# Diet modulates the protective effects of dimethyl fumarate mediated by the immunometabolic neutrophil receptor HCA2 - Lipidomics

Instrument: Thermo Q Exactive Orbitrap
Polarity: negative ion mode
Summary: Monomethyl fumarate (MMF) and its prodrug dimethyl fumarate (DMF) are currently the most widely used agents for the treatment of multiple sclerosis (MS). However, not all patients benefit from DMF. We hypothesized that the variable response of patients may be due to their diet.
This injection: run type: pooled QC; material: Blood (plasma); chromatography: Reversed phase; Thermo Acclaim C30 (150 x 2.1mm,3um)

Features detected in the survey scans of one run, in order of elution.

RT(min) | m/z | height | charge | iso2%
14.93 | 1144.6424 | 1.2e5 | - | -
14.93 | 1146.6124 | 1.2e5 | - | -
14.93 | 1123.6101 | 8.5e4 | - | -
14.98 | 1197.6123 | 7.4e5 | 1 | -
14.98 | 928.6276 | 6.1e5 | - | -
14.98 | 1265.5993 | 3.9e5 | - | -
14.98 | 800.6182 | 3.5e5 | 1 | -
14.98 | 624.5942 | 2.9e5 | - | -
14.98 | 774.5466 | 2.6e5 | - | -
14.98 | 840.6126 | 1.7e5 | - | -
14.98 | 1647.3032 | 1.6e5 | 1 | -
14.98 | 670.5999 | 1.6e5 | - | -
14.98 | 1783.2764 | 1.3e5 | - | -
14.98 | 1279.6162 | 1.0e5 | - | -
15.03 | 1644.3377 | 6.9e5 | 1 | 51
15.03 | 1712.3246 | 5.3e5 | - | -
15.03 | 902.6112 | 5.0e5 | 1 | -
15.03 | 1279.8263 | 4.8e5 | 1 | -
15.03 | 774.6024 | 3.3e5 | 1 | -
15.03 | 1849.2984 | 2.9e5 | - | -
15.03 | 769.6237 | 2.9e5 | - | -
15.03 | 593.5706 | 2.7e5 | - | -
15.03 | 1917.2858 | 2.6e5 | - | -
15.03 | 1782.3165 | 2.5e5 | - | -
15.03 | 970.5991 | 2.4e5 | 1 | -
15.03 | 864.6126 | 2.0e5 | - | -
15.03 | 1038.5849 | 1.9e5 | - | -
15.03 | 1984.2711 | 1.8e5 | 1 | 50
15.03 | 984.6258 | 1.8e5 | 1 | -
15.03 | 831.7273 | 1.3e5 | - | -
15.03 | 2052.2531 | 1.2e5 | 1 | -
15.03 | 1065.6067 | 1.0e5 | - | -
15.03 | 1188.5855 | 9.4e4 | - | -
15.03 | 1920.2554 | 8.6e4 | - | -
15.03 | 2121.2408 | 6.8e4 | - | -
15.08 | 1171.5979 | 6.4e5 | 1 | 21
15.08 | 876.6815 | 5.6e5 | 1 | -
15.08 | 1618.3214 | 5.0e5 | 1 | -
15.08 | 1239.5842 | 4.3e5 | 1 | -
15.08 | 1754.2956 | 4.2e5 | 1 | -
